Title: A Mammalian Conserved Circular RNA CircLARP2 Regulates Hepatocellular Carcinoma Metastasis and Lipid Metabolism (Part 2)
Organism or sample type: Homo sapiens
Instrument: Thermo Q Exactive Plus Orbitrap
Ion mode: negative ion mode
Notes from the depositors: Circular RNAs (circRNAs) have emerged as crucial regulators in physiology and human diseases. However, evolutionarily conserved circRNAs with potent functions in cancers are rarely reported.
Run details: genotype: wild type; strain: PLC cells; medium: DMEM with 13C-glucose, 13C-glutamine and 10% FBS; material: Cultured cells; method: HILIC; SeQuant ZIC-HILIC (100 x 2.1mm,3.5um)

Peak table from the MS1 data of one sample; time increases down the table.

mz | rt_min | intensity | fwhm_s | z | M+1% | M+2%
665.337 | 5.87 | 2.2e5 | 3 | 1 | 36 | -
538.392 | 5.88 | 1.1e6 | 3 | - | - | -
427.158 | 5.88 | 6.4e5 | 2 | 1 | 33 | -
609.389 | 5.88 | 3.8e5 | 3 | 1 | 35 | -
469.340 | 5.88 | 3.2e5 | 2 | - | - | -
565.383 | 5.88 | 2.7e5 | 2 | - | - | -
481.380 | 5.88 | 1.9e5 | 2 | - | - | -
223.028 | 5.88 | 1.6e5 | 2 | - | - | -
597.349 | 5.88 | 5.7e5 | 3 | 1 | 30 | 9
475.163 | 5.88 | 2.7e5 | 2 | 1 | 28 | -
534.378 | 5.89 | 4.2e5 | 3 | - | - | -
531.195 | 5.89 | 3.9e5 | 2 | - | - | -
611.396 | 5.89 | 2.5e5 | 3 | - | - | -
599.183 | 5.89 | 2.0e5 | 2 | - | - | -
608.386 | 5.89 | 1.8e5 | 3 | - | - | -
339.215 | 5.89 | 3.1e5 | 3 | 1 | 24 | -
283.268 | 5.89 | 1.7e5 | 2 | - | - | -
346.862 | 5.91 | 2.3e5 | 5 | - | - | -
410.860 | 5.91 | 2.0e5 | 4 | - | - | -
470.881 | 5.91 | 4.2e5 | 4 | 1 | 14 | -
656.885 | 5.91 | 3.9e5 | 3 | - | - | -
386.862 | 5.91 | 3.7e5 | 4 | - | - | -
313.909 | 5.91 | 2.3e5 | 3 | - | - | -
352.828 | 5.91 | 1.7e5 | 4 | - | - | -
520.910 | 5.92 | 1.1e6 | 4 | 1 | 11 | -
398.886 | 5.92 | 6.4e5 | 5 | 1 | 13 | 13
464.878 | 5.92 | 6.2e5 | 4 | - | - | -
532.866 | 5.92 | 4.6e5 | 3 | 1 | 12 | 40
600.854 | 5.92 | 3.8e5 | 3 | - | - | -
510.882 | 5.92 | 3.4e5 | 3 | - | - | -
482.837 | 5.92 | 2.8e5 | 3 | 1 | 19 | 43
180.899 | 5.92 | 2.6e5 | 5 | - | - | -
578.870 | 5.92 | 2.5e5 | 3 | - | - | -
317.951 | 5.92 | 2.4e5 | 4 | - | - | -
606.856 | 5.92 | 2.1e5 | 3 | - | - | -
392.865 | 5.92 | 2.0e5 | 4 | - | - | -
530.865 | 5.92 | 1.7e5 | 4 | - | - | -
736.829 | 5.92 | 1.7e5 | 3 | - | - | -
394.890 | 5.92 | 9.6e5 | 5 | - | - | -
588.898 | 5.92 | 7.5e5 | 4 | 1 | 14 | -
374.906 | 5.92 | 4.5e5 | 4 | - | - | -
442.894 | 5.92 | 3.6e5 | 4 | - | - | -
462.878 | 5.92 | 2.7e5 | 4 | - | - | -
318.875 | 5.92 | 2.6e5 | 4 | - | - | -
308.916 | 5.92 | 2.5e5 | 4 | - | - | -
388.858 | 5.92 | 2.2e5 | 4 | - | - | -
414.850 | 5.92 | 2.2e5 | 4 | - | - | -
215.922 | 5.92 | 2.1e5 | 3 | - | - | -
294.950 | 5.92 | 1.9e5 | 4 | - | - | -
646.857 | 5.92 | 1.7e5 | 3 | - | - | -
431.236 | 5.93 | 8.1e5 | 2 | 1 | 23 | 28
538.869 | 5.93 | 3.5e5 | 3 | 1 | 18 | -
668.842 | 5.93 | 2.3e5 | 3 | - | - | -
724.873 | 5.93 | 1.9e5 | 3 | - | - | -
182.900 | 5.93 | 1.7e5 | 4 | - | - | -
466.873 | 5.94 | 2.6e5 | 4 | - | - | -
601.284 | 5.95 | 2.9e5 | 3 | - | - | -
535.303 | 5.95 | 2.4e5 | 3 | 1 | 34 | -
580.362 | 5.95 | 2.4e5 | 2 | - | - | -
477.349 | 5.95 | 3.7e5 | 3 | 1 | 33 | -
475.342 | 5.95 | 2.8e5 | 3 | - | - | -
479.356 | 5.95 | 2.7e5 | 3 | 1 | 37 | -
583.372 | 5.95 | 2.7e5 | 2 | 1 | 39 | -
479.337 | 5.95 | 2.6e5 | 2 | - | - | -
669.272 | 5.95 | 2.4e5 | 2 | - | - | -
565.234 | 5.95 | 2.2e5 | 3 | - | - | -
473.335 | 5.95 | 2.1e5 | 3 | 1 | 50 | -
734.249 | 5.95 | 1.8e5 | 4 | 1 | 34 | -
598.274 | 5.96 | 7.4e5 | 4 | 1 | 33 | 13
469.304 | 5.96 | 6.3e5 | 2 | 1 | 32 | -
562.224 | 5.96 | 5.5e5 | 4 | 1 | 37 | 17
557.384 | 5.96 | 5.1e5 | 3 | 1 | 23 | -
666.261 | 5.96 | 4.1e5 | 4 | 1 | 32 | -
367.264 | 5.96 | 3.4e5 | 3 | - | - | -
620.355 | 5.96 | 3.1e5 | 3 | 1 | 38 | -
534.281 | 5.96 | 2.5e5 | 2 | - | - | -
338.270 | 5.96 | 2.5e5 | 3 | - | - | -
471.310 | 5.96 | 2.0e5 | 3 | 1 | 50 | -
520.257 | 5.96 | 1.8e5 | 3 | 1 | 34 | 31
585.379 | 5.96 | 1.7e5 | 3 | - | - | -
533.296 | 5.96 | 7.7e5 | 3 | 1 | 26 | -
509.326 | 5.96 | 2.1e5 | 3 | - | - | -
382.145 | 5.97 | 4.9e5 | 3 | - | - | -
449.337 | 5.97 | 2.1e5 | 2 | - | - | -
469.135 | 5.97 | 1.8e5 | 3 | - | - | -
455.356 | 5.97 | 2.0e5 | 3 | - | - | -
537.122 | 5.97 | 1.8e5 | 3 | - | - | -
353.142 | 5.98 | 9.9e5 | 3 | 1 | 15 | -
253.217 | 5.98 | 6.5e5 | 2 | 1 | 17 | -
441.309 | 5.98 | 4.5e5 | 3 | 1 | 27 | -
453.350 | 5.98 | 3.4e5 | 3 | 1 | 39 | -
321.204 | 5.98 | 2.5e5 | 2 | - | - | -
438.299 | 5.98 | 5.1e5 | 3 | 1 | 21 | -
401.148 | 5.98 | 3.7e5 | 3 | - | - | -
451.343 | 5.98 | 2.7e5 | 3 | - | - | -
623.365 | 5.98 | 2.5e5 | 3 | - | - | -
369.137 | 5.98 | 1.9e5 | 3 | - | - | -
452.346 | 5.98 | 1.7e5 | 3 | - | - | -
450.340 | 5.98 | 1.6e5 | 3 | - | - | -
605.111 | 5.98 | 1.6e5 | 4 | - | - | -
370.296 | 5.98 | 8.0e5 | 2 | 1 | 27 | 13
388.307 | 5.98 | 2.7e5 | 2 | 1 | 24 | -
360.267 | 5.98 | 1.9e5 | 3 | - | - | -
525.167 | 5.98 | 1.7e5 | 3 | - | - | -
390.313 | 5.99 | 1.8e5 | 2 | - | - | -
416.302 | 5.99 | 1.7e5 | 3 | - | - | -
588.898 | 6.00 | 6.8e5 | 2 | 1 | 10 | -
510.882 | 6.00 | 3.1e5 | 2 | - | - | -
656.885 | 6.00 | 3.1e5 | 2 | - | - | -
538.869 | 6.00 | 3.0e5 | 3 | 1 | 19 | -
578.870 | 6.00 | 2.2e5 | 2 | - | - | -
606.856 | 6.00 | 1.8e5 | 2 | - | - | -
498.913 | 6.00 | 1.6e5 | 2 | - | - | -
199.851 | 6.01 | 5.2e5 | 6 | - | - | -
600.854 | 6.01 | 2.4e5 | 2 | - | - | -
388.858 | 6.01 | 1.7e5 | 3 | - | - | -
537.367 | 6.01 | 7.9e5 | 2 | 1 | 30 | -
297.243 | 6.02 | 4.7e5 | 4 | 1 | 25 | -
538.351 | 6.02 | 2.1e5 | 4 | 1 | 30 | -
451.163 | 6.03 | 1.1e6 | 3 | 1 | 28 | 36
575.182 | 6.03 | 9.1e5 | 3 | 1 | 25 | -
432.161 | 6.03 | 7.7e5 | 3 | 1 | 35 | -
449.163 | 6.03 | 6.5e5 | 3 | 1 | 25 | -
519.151 | 6.03 | 6.0e5 | 3 | - | - | -
643.170 | 6.03 | 4.8e5 | 3 | 1 | 25 | -
629.455 | 6.03 | 4.6e5 | 2 | 1 | 39 | -
517.150 | 6.03 | 3.9e5 | 3 | 1 | 25 | -
697.442 | 6.03 | 3.9e5 | 2 | 1 | 54 | -
422.132 | 6.03 | 3.3e5 | 2 | 1 | 25 | 36
655.126 | 6.03 | 3.3e5 | 3 | - | - | -
525.153 | 6.03 | 3.2e5 | 2 | 1 | 37 | -
429.179 | 6.03 | 3.1e5 | 2 | - | - | -
457.166 | 6.03 | 2.8e5 | 2 | 1 | 43 | -
521.146 | 6.03 | 2.4e5 | 3 | 1 | 31 | -
707.395 | 6.03 | 2.3e5 | 2 | 1 | 29 | 81
765.430 | 6.03 | 2.0e5 | 2 | - | - | -
589.133 | 6.03 | 1.8e5 | 3 | - | - | -
485.198 | 6.03 | 1.7e5 | 2 | 1 | 37 | -
448.155 | 6.04 | 5.0e5 | 3 | - | - | -
490.166 | 6.04 | 2.3e5 | 2 | 1 | 36 | -
706.391 | 6.04 | 2.3e5 | 2 | - | - | -
230.869 | 6.04 | 2.0e5 | 6 | - | - | -
497.166 | 6.04 | 1.8e5 | 3 | - | - | -
419.153 | 6.05 | 8.5e5 | 3 | 1 | 27 | -
419.301 | 6.05 | 6.1e5 | 2 | 1 | 26 | -
587.138 | 6.05 | 4.7e5 | 3 | 1 | 29 | -
201.859 | 6.05 | 3.1e5 | 12 | - | - | -
361.191 | 6.05 | 2.9e5 | 3 | - | - | -
653.126 | 6.05 | 2.6e5 | 3 | - | - | -
492.309 | 6.05 | 2.5e5 | 3 | - | - | -
585.139 | 6.05 | 2.3e5 | 3 | 1 | 37 | -
449.312 | 6.05 | 2.0e5 | 3 | - | - | -
520.154 | 6.05 | 1.8e5 | 3 | - | - | -
307.246 | 6.05 | 1.7e5 | 2 | - | - | -
711.158 | 6.05 | 3.0e5 | 3 | - | - | -
469.331 | 6.05 | 1.7e5 | 3 | - | - | -
467.325 | 6.05 | 2.2e5 | 3 | - | - | -
299.259 | 6.05 | 1.9e5 | 3 | - | - | -
508.341 | 6.07 | 4.5e5 | 3 | - | - | -
464.315 | 6.07 | 2.8e5 | 3 | - | - | -
445.190 | 6.07 | 2.0e5 | 2 | - | - | -
367.244 | 6.07 | 1.7e5 | 2 | - | - | -
735.442 | 6.07 | 3.2e5 | 2 | 1 | 46 | -
381.280 | 6.08 | 1.0e6 | 2 | 1 | 27 | -
429.195 | 6.08 | 8.9e5 | 2 | 1 | 24 | -
412.192 | 6.08 | 5.4e5 | 2 | 1 | 21 | -
534.861 | 6.08 | 2.0e5 | 6 | - | - | -
428.187 | 6.08 | 1.9e5 | 2 | - | - | -
365.246 | 6.08 | 4.0e5 | 2 | - | - | -
375.275 | 6.08 | 3.5e5 | 2 | - | - | -
478.294 | 6.08 | 1.9e5 | 10 | - | - | -
888.561 | 6.08 | 1.7e5 | 5 | - | - | -
148.061 | 6.09 | 7.0e5 | 5 | - | - | -
464.878 | 6.09 | 6.9e5 | 7 | - | - | -
173.926 | 6.09 | 2.2e5 | 7 | - | - | -
573.379 | 6.09 | 6.2e5 | 2 | 1 | 24 | 13
583.412 | 6.09 | 5.9e5 | 3 | - | - | -
585.419 | 6.09 | 5.6e5 | 3 | 1 | 34 | -
581.406 | 6.09 | 4.8e5 | 3 | - | - | -
580.402 | 6.09 | 4.6e5 | 3 | - | - | -
636.349 | 6.09 | 3.4e5 | 3 | 1 | 36 | -
579.399 | 6.09 | 3.1e5 | 2 | - | - | -
578.396 | 6.09 | 3.1e5 | 2 | - | - | -
587.426 | 6.09 | 2.9e5 | 3 | - | - | -
136.891 | 6.09 | 2.3e5 | 7 | - | - | -
639.359 | 6.09 | 1.9e5 | 3 | - | - | -
582.409 | 6.10 | 5.1e5 | 3 | - | - | -
129.936 | 6.10 | 4.0e5 | 7 | - | - | -
584.416 | 6.10 | 3.9e5 | 3 | - | - | -
462.878 | 6.10 | 3.2e5 | 7 | - | - | -
386.862 | 6.12 | 3.4e5 | 7 | - | - | -
668.841 | 6.12 | 3.0e5 | 6 | - | - | -
170.944 | 6.12 | 2.5e5 | 14 | - | - | -
588.898 | 6.12 | 1.0e6 | 6 | 1 | 15 | -
312.909 | 6.12 | 8.6e5 | 14 | - | - | -
326.903 | 6.12 | 7.4e5 | 7 | - | - | -
532.866 | 6.12 | 5.4e5 | 6 | - | - | -
656.885 | 6.12 | 5.4e5 | 6 | 1 | 13 | -
538.869 | 6.12 | 4.6e5 | 6 | - | - | -
442.894 | 6.12 | 4.5e5 | 7 | - | - | -
